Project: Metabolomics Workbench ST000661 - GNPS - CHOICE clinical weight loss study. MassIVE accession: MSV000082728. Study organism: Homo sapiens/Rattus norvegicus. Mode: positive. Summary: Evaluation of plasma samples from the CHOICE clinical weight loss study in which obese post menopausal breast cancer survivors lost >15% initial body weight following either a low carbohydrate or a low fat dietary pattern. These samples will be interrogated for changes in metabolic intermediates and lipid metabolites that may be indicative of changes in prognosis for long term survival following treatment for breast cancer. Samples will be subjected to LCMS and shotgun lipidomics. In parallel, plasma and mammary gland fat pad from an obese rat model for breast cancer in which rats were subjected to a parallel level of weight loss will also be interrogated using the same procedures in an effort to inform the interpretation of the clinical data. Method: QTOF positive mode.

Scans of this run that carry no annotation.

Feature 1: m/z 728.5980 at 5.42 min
mz | Relative intensity
125.0015 | 371
184.0734 | 10000
185.0758 | 1494
543.4298 | 239
545.4594 | 179
669.4427 | 634
710.5557 | 136
710.5682 | 341
726.2346 | 241
726.2569 | 138
726.3106 | 138

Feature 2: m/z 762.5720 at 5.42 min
mz | Relative intensity
184.0734 | 2847
352.2567 | 124
621.4727 | 123
702.2717 | 437
702.3206 | 131
703.4893 | 306
704.5233 | 10000
723.5457 | 222
745.5277 | 180
762.5826 | 5918

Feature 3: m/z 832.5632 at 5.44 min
mz | Relative intensity
124.9958 | 79
184.0742 | 3403
195.0430 | 94
438.2249 | 106
537.3464 | 78
561.3519 | 133
645.4354 | 479
646.4426 | 114
647.4353 | 215
647.4531 | 215
674.4308 | 226
676.4466 | 263
686.4590 | 88
686.4987 | 111
687.4854 | 1841
688.4913 | 133
715.4810 | 173
716.4853 | 105
716.5112 | 90
728.5248 | 91
732.4906 | 198
773.5110 | 117
774.5604 | 1064
774.5880 | 349
774.6432 | 94
786.5451 | 268
804.5513 | 96
832.5683 | 10000

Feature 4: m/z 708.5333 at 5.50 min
mz | Relative intensity
162.9440 | 83
184.0743 | 610
266.2558 | 106
280.2665 | 326
488.4605 | 215
488.4810 | 466
506.4888 | 1445
638.4266 | 246
649.4532 | 165
668.4341 | 168
679.0013 | 791
706.3028 | 259
708.5303 | 10000

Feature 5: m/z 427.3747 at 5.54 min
mz | Relative intensity
57.0722 | 1388
121.1051 | 405
139.1086 | 1445
165.0916 | 2676
185.1181 | 10000
297.2388 | 1901
315.2605 | 1958
343.1969 | 2042
345.2755 | 1366
348.9773 | 2059

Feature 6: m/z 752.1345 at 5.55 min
mz | Relative intensity
146.9837 | 1069
184.0754 | 5000
450.3045 | 1343
502.3509 | 709
503.3224 | 811
526.3184 | 1452
547.4657 | 1005
566.4753 | 645
567.4955 | 1292
569.4462 | 2913
569.4661 | 1241
693.4469 | 10000
693.4921 | 714
730.5345 | 2505
731.5323 | 4157
732.5463 | 5014
732.5945 | 1284
749.5411 | 742
749.5619 | 1794
750.1641 | 2475
750.5463 | 1857
750.5670 | 433
750.5892 | 495

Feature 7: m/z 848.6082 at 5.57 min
mz | Relative intensity
184.0725 | 3356
250.2538 | 3448
264.2674 | 292
476.4813 | 356
488.4749 | 1786
502.3198 | 549
506.4910 | 8418
524.5049 | 1328
547.4612 | 669
665.5079 | 2338
665.5518 | 400
668.5405 | 591
686.5870 | 342
730.5286 | 442
731.5289 | 641
731.5541 | 1435
750.5278 | 649
751.5143 | 1164
752.5073 | 1120
752.5198 | 448
753.5149 | 336
788.4885 | 963
789.5072 | 4565
810.4847 | 372
818.4958 | 958
830.5956 | 10000
845.7766 | 285
845.9345 | 475

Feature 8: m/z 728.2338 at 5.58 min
mz | Relative intensity
86.0981 | 337
124.9993 | 812
166.0614 | 585
184.0724 | 10000
184.0997 | 123
185.0800 | 494
502.3352 | 204
698.5037 | 480

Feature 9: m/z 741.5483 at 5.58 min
mz | Relative intensity
184.0741 | 142
502.3574 | 65
536.4836 | 89
558.4488 | 217
558.4910 | 1176
558.5261 | 68
682.4373 | 50
682.4775 | 2090
730.5414 | 486
739.2134 | 105
741.5449 | 10000

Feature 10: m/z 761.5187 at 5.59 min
mz | Relative intensity
184.0741 | 2075
185.0704 | 140
450.3005 | 493
526.3284 | 592
569.4887 | 246
702.5190 | 410
703.5551 | 411
709.4041 | 412
761.5295 | 10000

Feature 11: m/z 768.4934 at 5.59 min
mz | Relative intensity
86.0998 | 98
162.9563 | 260
166.0587 | 59
184.0735 | 1619
310.3048 | 134
547.5013 | 71
585.4354 | 110
709.4216 | 2510
768.4951 | 10000

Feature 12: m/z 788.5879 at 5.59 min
mz | Relative intensity
184.0730 | 1735
730.5373 | 10000
788.5891 | 2039

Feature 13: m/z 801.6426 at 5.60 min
mz | Relative intensity
184.0731 | 175
203.1428 | 231
219.1748 | 10000
728.4689 | 191
784.5240 | 1539
799.0260 | 108
801.6440 | 314

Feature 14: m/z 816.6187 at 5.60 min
mz | Relative intensity
71.0742 | 97
86.0983 | 125
116.9674 | 166
120.0215 | 168
175.1505 | 153
184.0709 | 1355
195.0363 | 529
196.0433 | 215
198.0861 | 81
203.1400 | 712
219.1742 | 4048
220.1763 | 114
269.1516 | 63
502.3163 | 689
610.2692 | 380
620.4641 | 287
622.4966 | 575
633.4849 | 193
643.4775 | 98
658.4419 | 296
671.4852 | 149
745.5467 | 1342
745.5771 | 262
756.1479 | 106
758.5447 | 476
758.5703 | 317
758.5866 | 106
816.6293 | 10000

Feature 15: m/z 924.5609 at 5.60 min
mz | Relative intensity
184.0734 | 1101
730.5371 | 10000
924.5645 | 2761

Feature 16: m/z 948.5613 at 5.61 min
mz | Relative intensity
184.0718 | 1108
730.5320 | 176
753.5237 | 214
753.5565 | 152
754.5352 | 10000
754.6649 | 223
888.4312 | 126
948.5648 | 3557

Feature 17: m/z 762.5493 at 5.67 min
mz | Relative intensity
124.9999 | 71
184.0730 | 1604
185.0777 | 70
476.3193 | 65
502.3311 | 151
573.4847 | 501
579.4972 | 165
621.4865 | 1470
703.4792 | 124
704.5252 | 182
756.5427 | 186
760.1440 | 75
762.5508 | 10000

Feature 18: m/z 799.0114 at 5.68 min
mz | Relative intensity
125.0011 | 676
184.0737 | 10000
411.0275 | 511
411.0533 | 511
597.4945 | 493
780.5623 | 2347
798.9995 | 285

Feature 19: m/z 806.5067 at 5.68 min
mz | Relative intensity
125.0020 | 59
184.0735 | 1747
185.0750 | 69
219.1756 | 71
241.1568 | 59
370.1738 | 248
588.3412 | 183
803.9406 | 108
804.0402 | 73
806.5098 | 10000

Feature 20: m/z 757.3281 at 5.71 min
mz | Relative intensity
124.9999 | 429
166.0633 | 139
184.0732 | 10000
185.0771 | 1215
494.3212 | 207
502.3222 | 193
754.1489 | 180
755.1567 | 718
755.2011 | 141

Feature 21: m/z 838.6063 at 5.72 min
mz | Relative intensity
184.0726 | 1652
476.3009 | 172
476.3235 | 182
502.3389 | 154
577.5215 | 248
578.5205 | 1076
584.3234 | 190
697.4991 | 117
778.5142 | 159
778.5446 | 110
780.5532 | 10000
820.6109 | 302
838.6032 | 1768

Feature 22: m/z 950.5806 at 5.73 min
mz | Relative intensity
184.0731 | 1110
756.5530 | 10000
950.5782 | 2598

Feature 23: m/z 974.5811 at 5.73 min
mz | Relative intensity
184.0730 | 1097
756.5517 | 145
778.1198 | 111
780.5520 | 10000
974.5817 | 2754

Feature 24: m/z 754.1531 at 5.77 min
mz | Relative intensity
184.0722 | 10000
184.0889 | 1460
524.3148 | 1560
525.3126 | 1233
620.4768 | 804
703.5715 | 1141
726.5521 | 2803
727.5579 | 1451

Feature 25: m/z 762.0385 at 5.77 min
mz | Relative intensity
86.0980 | 311
184.0732 | 3416
186.0987 | 384
264.2714 | 261
444.2247 | 254
503.4977 | 180
524.3230 | 276
525.3223 | 645
633.4207 | 202
652.4431 | 103
703.5767 | 9448
703.6052 | 462
704.5783 | 427
759.6307 | 332
762.0415 | 10000

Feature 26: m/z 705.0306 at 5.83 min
mz | Relative intensity
86.0986 | 216
125.0003 | 426
184.0736 | 10000
185.0766 | 1744
686.5665 | 284
702.3484 | 184

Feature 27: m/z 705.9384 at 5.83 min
mz | Relative intensity
86.0986 | 211
125.0005 | 446
184.0736 | 10000
185.0764 | 3630
186.0777 | 1533
687.5656 | 473
703.3463 | 283

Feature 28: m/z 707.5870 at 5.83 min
mz | Relative intensity
86.0968 | 198
87.1059 | 87
104.1129 | 86
124.9985 | 268
184.0727 | 5918
185.0755 | 2179
186.0774 | 2393
187.0813 | 514
188.1416 | 93
705.3456 | 202
707.5826 | 10000

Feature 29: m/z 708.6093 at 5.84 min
mz | Relative intensity
124.9986 | 472
184.0724 | 10000
185.0763 | 4562
186.0773 | 3268
186.0931 | 617
187.0850 | 1014
188.0808 | 331
525.5166 | 830
649.5090 | 615

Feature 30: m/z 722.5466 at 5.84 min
mz | Relative intensity
81.0872 | 101
86.0999 | 133
184.0695 | 162
264.2692 | 246
280.2626 | 334
308.3020 | 56
346.0044 | 89
400.1948 | 128
444.2161 | 67
462.7929 | 238
502.4908 | 1100
520.5045 | 1169
520.5392 | 73
631.0321 | 360
652.4295 | 244
652.4639 | 163
656.4235 | 82
682.4416 | 268
693.0172 | 870
720.2427 | 171
720.2791 | 165
722.5477 | 10000

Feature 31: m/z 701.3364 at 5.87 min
mz | Relative intensity
184.0743 | 10000
520.4980 | 606

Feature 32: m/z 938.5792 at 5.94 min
mz | Relative intensity
184.0728 | 1515
744.5524 | 10000
938.5801 | 2852

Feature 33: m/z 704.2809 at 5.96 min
mz | Relative intensity
124.9987 | 606
166.0614 | 113
184.0737 | 10000
185.0761 | 1030
685.5578 | 315
701.3328 | 260
702.3854 | 232

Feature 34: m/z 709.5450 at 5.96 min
mz | Relative intensity
124.9979 | 263
184.0733 | 2035
185.0754 | 714
186.0796 | 1028
187.0831 | 58
526.5133 | 367
650.5020 | 700
707.3514 | 227
709.5433 | 10000

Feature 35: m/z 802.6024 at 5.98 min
mz | Relative intensity
146.9829 | 219
184.0738 | 4901
185.0797 | 264
219.1713 | 478
220.1750 | 259
502.3300 | 218
503.3350 | 457
597.4876 | 427
603.5235 | 406
619.4660 | 3326
743.4581 | 4589
743.5603 | 476
744.5535 | 10000
772.5145 | 324
800.0490 | 220

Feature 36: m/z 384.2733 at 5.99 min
mz | Relative intensity
55.0604 | 62
69.0762 | 70
77.0386 | 111
91.0577 | 120
118.9241 | 1232
135.9238 | 98
136.9327 | 461
161.1319 | 53
162.9479 | 3328
166.0563 | 217
180.9584 | 113
184.0737 | 734
222.0236 | 1137
262.2527 | 2180
264.2645 | 615
322.2390 | 75
375.2684 | 3201
375.2993 | 244
381.1583 | 246
384.2714 | 10000

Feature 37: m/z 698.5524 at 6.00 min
mz | Relative intensity
236.2389 | 650
252.2664 | 671
264.2715 | 2207
272.2578 | 364
506.5008 | 1075
518.4907 | 3318
520.5000 | 737
536.5162 | 936
680.5252 | 96
696.3418 | 388
698.5520 | 10000

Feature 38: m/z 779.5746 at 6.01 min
mz | Relative intensity
86.0998 | 493
125.0007 | 201
146.9830 | 589
184.0740 | 10000
185.0797 | 408
456.2038 | 256
549.4801 | 211
571.4673 | 502
574.4831 | 1243
595.4648 | 1134
596.4707 | 3954
621.4802 | 860
695.4562 | 395
720.4596 | 4312
720.5099 | 402
745.4673 | 491
752.5745 | 494
753.5710 | 412
754.5295 | 1818
754.5603 | 1241
761.5768 | 331
761.6112 | 497
777.0933 | 753

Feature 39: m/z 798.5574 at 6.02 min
mz | Relative intensity
184.0729 | 1379
186.0978 | 172
599.4858 | 206
603.5380 | 155
615.4871 | 926
739.4536 | 229
739.4916 | 802
739.5284 | 344
740.5338 | 344
740.5798 | 344
792.5471 | 119
798.5608 | 10000

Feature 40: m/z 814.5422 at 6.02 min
mz | Relative intensity
86.0987 | 274
184.0741 | 4330
476.2963 | 234
599.5078 | 658
621.4890 | 2611
673.5184 | 2887
745.4800 | 1519
754.5537 | 221
756.5536 | 10000
756.5938 | 1330
804.5293 | 152
811.9583 | 306

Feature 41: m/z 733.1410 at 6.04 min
mz | Relative intensity
86.0990 | 181
125.0012 | 532
166.0638 | 148
184.0734 | 10000
185.0761 | 212
730.2039 | 201
730.2526 | 254
731.2595 | 125

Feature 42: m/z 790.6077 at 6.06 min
mz | Relative intensity
184.0748 | 2637
369.3545 | 421
478.3406 | 144
649.5087 | 1608
732.5511 | 10000

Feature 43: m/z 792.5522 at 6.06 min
mz | Relative intensity
184.0745 | 2157
587.5194 | 372
603.5437 | 1226
609.4837 | 379
609.5255 | 947
695.4646 | 607
733.4714 | 623
734.5388 | 1144
734.5618 | 2393
754.5432 | 948
792.5477 | 10000

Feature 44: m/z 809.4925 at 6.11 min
mz | Relative intensity
125.0010 | 341
184.0738 | 10000
185.0765 | 2437
186.0778 | 1216
807.0144 | 473

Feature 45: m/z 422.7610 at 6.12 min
mz | Relative intensity
86.0972 | 633
163.0121 | 193
166.0672 | 391
367.1950 | 10000
419.2621 | 1552

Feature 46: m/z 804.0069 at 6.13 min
mz | Relative intensity
86.1000 | 480
124.9998 | 646
184.0737 | 10000
185.0757 | 1289
603.5336 | 162
782.5624 | 2989
783.5616 | 709
783.5836 | 555
783.6123 | 185
784.5741 | 1867
801.0519 | 468
801.1081 | 281

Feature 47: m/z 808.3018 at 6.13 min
mz | Relative intensity
86.0984 | 228
125.0008 | 560
184.0737 | 10000
185.0768 | 1761
186.0766 | 188
805.0212 | 206
806.0159 | 396

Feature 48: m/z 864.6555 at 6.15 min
mz | Relative intensity
184.0740 | 1464
478.3342 | 205
522.5244 | 237
526.3340 | 782
540.5322 | 563
604.5425 | 158
608.3218 | 305
804.5328 | 462
804.5745 | 126
806.5684 | 10000

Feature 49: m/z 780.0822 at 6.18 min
mz | Relative intensity
184.0728 | 7539
597.4891 | 554
721.4637 | 338
721.4968 | 406
758.5612 | 4441
758.5823 | 2671
759.5723 | 10000
760.5668 | 2710
760.5901 | 556

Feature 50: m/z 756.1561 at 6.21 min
mz | Relative intensity
184.0737 | 10000

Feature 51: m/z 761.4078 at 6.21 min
mz | Relative intensity
86.0986 | 157
125.0007 | 524
184.0738 | 10000
185.0764 | 3855
186.0783 | 2111
187.0809 | 300
759.1465 | 284
759.2095 | 158
